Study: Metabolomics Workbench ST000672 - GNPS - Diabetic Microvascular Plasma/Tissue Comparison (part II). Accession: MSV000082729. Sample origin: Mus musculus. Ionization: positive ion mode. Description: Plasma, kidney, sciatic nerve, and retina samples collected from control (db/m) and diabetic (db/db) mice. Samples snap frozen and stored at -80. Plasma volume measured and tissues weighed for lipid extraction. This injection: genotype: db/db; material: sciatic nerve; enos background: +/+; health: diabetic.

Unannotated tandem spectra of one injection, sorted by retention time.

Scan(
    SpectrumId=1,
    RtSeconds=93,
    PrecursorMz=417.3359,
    mz=[417.3333, 88.1135, 399.3261, 400.2462, 271.2071, 335.1274, 315.2040, 273.2130, 297.1720, 109.0967, 109.0682, 97.0674, 89.1213, 89.1133],
    intensity=[100, 12, 10, 9, 8, 6, 6, 5, 3, 2, 2, 2, 2, 1]
)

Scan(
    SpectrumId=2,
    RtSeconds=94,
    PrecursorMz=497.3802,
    mz=[184.0736, 479.3337, 185.0760, 104.1079, 125.0003, 314.2769, 105.1110, 86.0981, 166.0603],
    intensity=[100, 50, 27, 19, 8, 6, 5, 4, 3]
)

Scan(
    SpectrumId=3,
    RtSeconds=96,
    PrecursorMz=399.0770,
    mz=[338.9659, 296.2949, 199.0717, 299.1599, 299.1764, 256.9647, 340.2628, 381.3247, 296.3165, 59.0624, 57.0781, 143.0029, 55.0575, 83.0873, 98.9752],
    intensity=[100, 62, 48, 46, 37, 28, 14, 11, 10, 7, 7, 7, 6, 5, 4]
)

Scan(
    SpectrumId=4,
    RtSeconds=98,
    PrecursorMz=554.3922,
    mz=[496.3392, 554.3932, 184.0735, 478.3286],
    intensity=[100, 12, 12, 6]
)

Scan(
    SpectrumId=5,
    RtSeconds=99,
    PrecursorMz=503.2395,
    mz=[460.2435, 444.2860, 444.2657, 400.2498, 161.0232, 443.2735, 104.1087, 340.3068, 339.3012, 314.2808, 120.9615, 486.3573, 383.2092, 105.0718, 340.2730, 145.9956, 122.0741, 119.0882, 340.2899, 119.0791, 443.3503, 420.9649, 406.3767],
    intensity=[100, 51, 33, 22, 18, 17, 16, 16, 16, 15, 13, 13, 8, 7, 5, 5, 5, 5, 4, 3, 3, 3, 3]
)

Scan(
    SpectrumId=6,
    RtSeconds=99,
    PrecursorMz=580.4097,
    mz=[522.3549, 184.0731, 580.4067, 504.3425, 563.3393, 518.2574],
    intensity=[100, 32, 16, 3, 2, 2]
)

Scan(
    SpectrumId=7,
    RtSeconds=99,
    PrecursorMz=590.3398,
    mz=[510.4214, 88.1123, 510.4431, 528.2524, 573.3979, 531.2459],
    intensity=[100, 57, 54, 22, 15, 15]
)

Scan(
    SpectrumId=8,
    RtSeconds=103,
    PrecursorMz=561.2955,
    mz=[501.1837, 502.2444, 501.2397, 440.1921, 462.2912, 59.0634, 439.1928, 544.3845, 501.2718, 444.3684, 343.1980, 500.2433, 498.2490, 104.1040, 501.1008, 437.2102, 500.1628, 544.4029, 559.5036, 464.4102, 459.2054],
    intensity=[100, 46, 32, 26, 14, 14, 13, 13, 11, 9, 8, 6, 4, 4, 4, 4, 3, 3, 3, 2, 2]
)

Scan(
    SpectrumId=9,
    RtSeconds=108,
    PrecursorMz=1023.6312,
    mz=[544.3375, 1023.6382, 485.2625],
    intensity=[100, 87, 11]
)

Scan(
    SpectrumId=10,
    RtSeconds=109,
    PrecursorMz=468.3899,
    mz=[468.3861, 451.3623, 283.1756, 424.3275, 133.0860, 327.3002, 89.0614, 424.3509, 177.1151, 265.1640, 451.1882, 85.1044, 327.2900, 365.2561],
    intensity=[100, 39, 36, 10, 10, 10, 9, 9, 4, 3, 2, 2, 2, 1]
)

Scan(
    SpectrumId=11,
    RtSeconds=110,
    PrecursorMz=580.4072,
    mz=[522.3549, 580.4057, 184.0735, 504.3475, 518.2521, 457.2012, 459.2103],
    intensity=[100, 14, 11, 7, 5, 4, 2]
)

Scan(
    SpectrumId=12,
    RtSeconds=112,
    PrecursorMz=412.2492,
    mz=[412.2511, 100.1134, 59.0621, 325.2855, 354.3268, 88.1125, 395.3989, 83.0904, 324.3344, 214.1833, 59.0753, 196.0990],
    intensity=[100, 84, 66, 50, 19, 15, 15, 15, 14, 11, 9, 3]
)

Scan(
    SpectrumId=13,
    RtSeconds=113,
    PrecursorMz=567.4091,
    mz=[480.3078, 567.4135, 462.3070, 339.2924, 480.3553, 509.2970, 507.1989, 402.2326, 368.2781, 88.1134, 480.3419, 509.3371, 480.2704, 482.2644, 473.1825, 534.2490, 423.3669, 507.1555, 463.1703, 463.2341, 507.2842, 59.0610],
    intensity=[100, 63, 32, 25, 25, 16, 15, 10, 9, 8, 7, 6, 6, 5, 5, 4, 4, 4, 4, 4, 3, 2]
)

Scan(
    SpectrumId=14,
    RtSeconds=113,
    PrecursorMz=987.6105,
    mz=[987.6099, 480.3109, 508.3029, 367.2863, 339.2878, 462.2992, 480.3430, 926.5278, 419.2521, 927.5033, 524.2692, 927.4195, 308.2915, 544.3212],
    intensity=[100, 29, 23, 18, 7, 5, 3, 1, 1, 1, 1, 1, 1, 1]
)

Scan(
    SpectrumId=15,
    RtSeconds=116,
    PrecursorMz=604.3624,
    mz=[604.3637, 88.1122, 543.1849, 524.4496, 485.2611, 546.3396, 574.2769, 507.4550, 544.2698, 419.3554, 573.2635, 542.2696, 524.4855, 586.3203, 500.1439, 543.2149, 177.1100, 542.2285, 506.2306, 483.2115, 473.2667, 429.2094, 133.0875, 532.3360, 353.2208, 282.2807, 560.2233, 544.1381, 543.2297, 519.3039, 104.1094, 300.2971],
    intensity=[100, 19, 5, 4, 3, 2, 2, 2, 2, 2, 1, 1, 1, 1, 1, 1, 1, 1, 1, 1, 1, 1, 1, 1, 1, 1, 1, 1, 1, 1, 1, 1]
)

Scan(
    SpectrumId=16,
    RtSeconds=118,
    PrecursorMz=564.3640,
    mz=[564.3610, 506.3604, 184.0725, 504.2724, 476.2501, 504.2308, 88.1125, 532.8400, 502.7423, 462.2893, 441.2245, 502.2638, 443.2006, 104.1159, 415.1940, 546.2543, 482.2955, 86.0925],
    intensity=[100, 51, 39, 13, 10, 10, 4, 4, 3, 3, 3, 3, 2, 2, 2, 2, 2, 1]
)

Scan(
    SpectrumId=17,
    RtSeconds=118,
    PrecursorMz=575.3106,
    mz=[575.3162, 532.3308, 477.2502, 59.0633, 533.3376, 455.1603, 59.0677, 88.1138],
    intensity=[100, 46, 15, 15, 13, 12, 8, 3]
)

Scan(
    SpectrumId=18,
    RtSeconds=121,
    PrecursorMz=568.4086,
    mz=[510.3552, 568.4063, 184.0732, 492.3466, 104.1077],
    intensity=[100, 17, 12, 6, 2]
)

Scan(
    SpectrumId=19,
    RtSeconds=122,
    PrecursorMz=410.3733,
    mz=[410.3747, 59.0631, 375.2551, 393.2553, 393.3200, 262.9864, 369.1731, 100.1106, 88.1139, 127.0859, 102.1312, 154.0124, 149.0298, 322.2996, 284.1924, 60.0820, 225.1276, 132.1396, 149.0220],
    intensity=[100, 19, 4, 4, 3, 2, 2, 2, 2, 1, 1, 1, 1, 1, 1, 1, 1, 1, 1]
)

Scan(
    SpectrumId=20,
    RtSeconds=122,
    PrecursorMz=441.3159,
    mz=[441.3116, 88.1136, 398.2776, 267.2869, 423.2990, 383.2962, 118.9259, 59.0646, 284.3043, 423.3617, 424.3452, 321.2053, 287.3048, 89.1147, 398.2625, 380.9455, 85.0320, 75.0466, 268.2800, 62.0624, 398.3110, 340.2456],
    intensity=[100, 6, 6, 3, 3, 3, 2, 2, 2, 2, 2, 1, 1, 1, 1, 1, 1, 1, 1, 1, 1, 1]
)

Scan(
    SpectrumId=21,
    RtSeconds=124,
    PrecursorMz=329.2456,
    mz=[329.2459, 98.9843, 252.9954, 174.9936, 251.0011, 176.9866, 270.1425, 294.1865, 214.1612, 157.1061, 180.9869, 88.1098, 100.1150, 99.0053],
    intensity=[100, 12, 8, 5, 4, 3, 2, 1, 1, 1, 1, 1, 1, 1]
)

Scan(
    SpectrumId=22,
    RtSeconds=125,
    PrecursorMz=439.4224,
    mz=[267.2892, 285.2961, 421.2909, 439.4290, 88.1126, 266.2831, 422.3623, 376.3151, 155.0097, 84.0851, 319.2045, 59.0642, 396.2587, 284.2976, 214.9582, 133.0901, 327.2856, 239.1588, 422.2385, 379.3412, 379.2037, 365.2540, 364.2809, 352.3097],
    intensity=[100, 72, 59, 52, 26, 23, 21, 10, 8, 8, 8, 7, 6, 5, 5, 4, 4, 3, 3, 3, 3, 3, 3, 3]
)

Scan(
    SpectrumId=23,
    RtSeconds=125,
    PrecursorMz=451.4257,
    mz=[352.3245, 451.4229, 335.2938, 100.1124, 295.1927, 200.2222, 83.0898, 127.0878, 95.0886, 409.2297],
    intensity=[100, 77, 33, 18, 9, 7, 5, 4, 4, 3]
)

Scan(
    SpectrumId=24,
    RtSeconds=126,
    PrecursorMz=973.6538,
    mz=[510.3552, 973.6605, 508.2750, 509.2754, 492.3437, 510.2902, 464.3171],
    intensity=[100, 38, 3, 3, 2, 2, 2]
)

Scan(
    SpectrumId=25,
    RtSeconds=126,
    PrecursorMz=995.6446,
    mz=[532.3356, 995.6440, 473.2640],
    intensity=[100, 65, 11]
)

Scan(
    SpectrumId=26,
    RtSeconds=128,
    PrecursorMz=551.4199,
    mz=[295.1952, 464.3129, 292.3048, 493.3624, 493.3378, 88.1157, 310.3112, 446.3038, 369.1302, 313.2052, 492.3602, 237.9702],
    intensity=[100, 75, 12, 11, 10, 8, 7, 7, 3, 2, 2, 2]
)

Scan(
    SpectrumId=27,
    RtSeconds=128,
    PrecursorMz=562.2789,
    mz=[441.2062, 502.2611, 562.2823, 161.9633, 459.2267],
    intensity=[100, 100, 40, 5, 3]
)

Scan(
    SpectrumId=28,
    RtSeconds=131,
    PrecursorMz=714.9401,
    mz=[464.3139, 714.9352, 459.2162, 446.3048, 465.3154, 310.3123, 292.3029, 441.2061, 655.4227, 613.2217, 656.2654, 595.2081, 410.2097, 564.2258, 502.2653, 390.2763, 631.2392, 293.2972, 625.2730, 564.2039, 638.2620, 441.2310, 460.2058],
    intensity=[100, 47, 25, 13, 13, 12, 11, 10, 8, 7, 7, 6, 6, 4, 3, 3, 3, 3, 2, 2, 2, 2, 2]
)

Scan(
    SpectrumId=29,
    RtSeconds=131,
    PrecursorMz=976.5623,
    mz=[976.5570, 486.2972, 875.5689, 443.2579, 965.5836, 946.0414, 524.3705, 904.5161, 487.3045, 916.5892, 958.5701, 916.5208, 915.4379, 513.3578, 958.5833, 425.2424, 916.6362, 512.3598, 464.3189, 599.2031, 965.4794, 532.3436, 922.5234, 915.4891, 882.4149, 184.0688, 856.4919, 511.3415, 511.3619, 856.4527, 459.2063, 427.2768],
    intensity=[100, 42, 29, 19, 12, 10, 10, 8, 8, 7, 7, 6, 5, 5, 4, 4, 3, 3, 3, 3, 2, 2, 2, 2, 2, 2, 2, 2, 2, 2, 1, 1]
)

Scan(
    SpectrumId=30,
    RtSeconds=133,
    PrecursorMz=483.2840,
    mz=[483.2872, 342.3103, 441.2073, 464.3099, 459.2068, 310.3145, 465.3123, 441.2227, 240.2332, 292.3032, 342.2870, 459.2276, 136.9334, 466.3846, 192.9502, 341.2994, 423.1966, 59.0637, 364.9659, 319.2085, 465.3534, 446.3127, 363.2382, 303.1839, 284.1773, 396.2254, 100.1137, 118.9299],
    intensity=[100, 48, 32, 29, 24, 24, 14, 13, 13, 13, 12, 12, 9, 9, 7, 7, 7, 7, 6, 6, 5, 5, 5, 4, 4, 3, 3, 2]
)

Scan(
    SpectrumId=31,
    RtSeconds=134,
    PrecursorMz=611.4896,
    mz=[295.1951, 551.4341, 611.4910, 355.2141, 313.2076, 524.3682],
    intensity=[100, 87, 5, 4, 4, 2]
)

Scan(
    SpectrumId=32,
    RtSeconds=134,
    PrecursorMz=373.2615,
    mz=[295.1975, 313.3279, 373.2571, 357.0575, 313.1747, 356.1110, 295.2191, 284.2654, 355.2208, 356.2791, 338.2690, 332.2758, 263.2346, 338.2949, 337.1718, 264.2531, 312.3264, 271.9487, 355.2476, 315.1727, 59.0591, 290.1267, 246.2271],
    intensity=[100, 25, 19, 17, 17, 13, 13, 12, 11, 10, 9, 9, 8, 7, 7, 7, 7, 7, 6, 5, 4, 3, 3]
)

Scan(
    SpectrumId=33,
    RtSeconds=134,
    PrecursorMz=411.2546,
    mz=[310.1720, 308.1533, 351.2014, 353.2356, 351.1927, 306.1407, 394.3158, 210.1231, 295.2021, 236.0601],
    intensity=[100, 13, 11, 10, 9, 5, 4, 3, 2, 2]
)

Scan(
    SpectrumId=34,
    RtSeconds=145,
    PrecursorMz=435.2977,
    mz=[218.1545, 435.2912, 420.2831, 352.2090, 334.1846, 296.2666, 171.1510, 154.1249, 362.3089, 160.0754],
    intensity=[100, 50, 5, 5, 5, 5, 3, 3, 3, 3]
)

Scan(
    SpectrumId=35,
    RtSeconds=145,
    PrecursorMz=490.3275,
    mz=[490.3311, 472.3301, 318.3147, 336.3245, 100.1138, 318.3315, 416.2865, 83.0860, 223.1013, 429.2102, 55.0638, 109.1037, 472.3850, 446.1719, 275.2638],
    intensity=[100, 22, 17, 16, 14, 6, 5, 3, 3, 2, 2, 1, 1, 1, 1]
)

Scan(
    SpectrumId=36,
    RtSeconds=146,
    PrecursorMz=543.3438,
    mz=[543.3466, 395.1769, 506.3580, 104.1062, 341.3021, 240.0995, 513.8045, 483.1833, 459.2152, 513.8255, 506.2710, 483.1727, 447.3055, 439.1786, 379.2711, 508.3389, 503.2411, 162.9460, 413.1923, 296.0705, 192.9481],
    intensity=[100, 16, 13, 6, 5, 4, 3, 3, 3, 2, 2, 2, 2, 2, 2, 1, 1, 1, 1, 1, 1]
)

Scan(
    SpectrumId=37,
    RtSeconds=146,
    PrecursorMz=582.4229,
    mz=[524.3711, 582.4265, 184.0731, 506.3650, 104.1076],
    intensity=[100, 12, 11, 6, 2]
)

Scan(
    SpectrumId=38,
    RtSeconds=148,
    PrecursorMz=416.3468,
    mz=[88.1141, 399.2453, 59.0629, 297.2786, 296.1971, 283.2620, 399.2936, 100.1163, 399.3472, 399.3345, 356.2351, 321.2074, 255.2073, 297.3017, 151.1012, 272.2061, 129.0523, 121.1024],
    intensity=[100, 27, 27, 25, 14, 11, 10, 9, 6, 6, 6, 5, 5, 4, 4, 3, 2, 2]
)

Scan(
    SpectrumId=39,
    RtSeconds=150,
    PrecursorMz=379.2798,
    mz=[379.2767, 214.9541, 321.2108, 258.9571, 258.9731, 88.1122, 319.1915, 275.0038, 256.9744, 172.9454, 154.9284, 280.0920, 258.9319, 85.0381, 198.9621, 84.0751, 233.9144],
    intensity=[100, 56, 33, 22, 18, 17, 14, 13, 10, 8, 7, 6, 6, 5, 4, 2, 2]
)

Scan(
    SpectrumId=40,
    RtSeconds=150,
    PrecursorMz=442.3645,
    mz=[322.2156, 88.1136, 321.2132, 59.0636, 102.1299, 382.2415, 425.2971, 309.2654, 407.2517, 217.9432, 85.0300, 254.1472, 407.3492, 100.1159, 382.2250, 401.3092, 382.0424, 355.1977, 83.0847],
    intensity=[100, 36, 30, 25, 24, 19, 16, 8, 7, 7, 6, 6, 5, 5, 5, 4, 3, 3, 2]
)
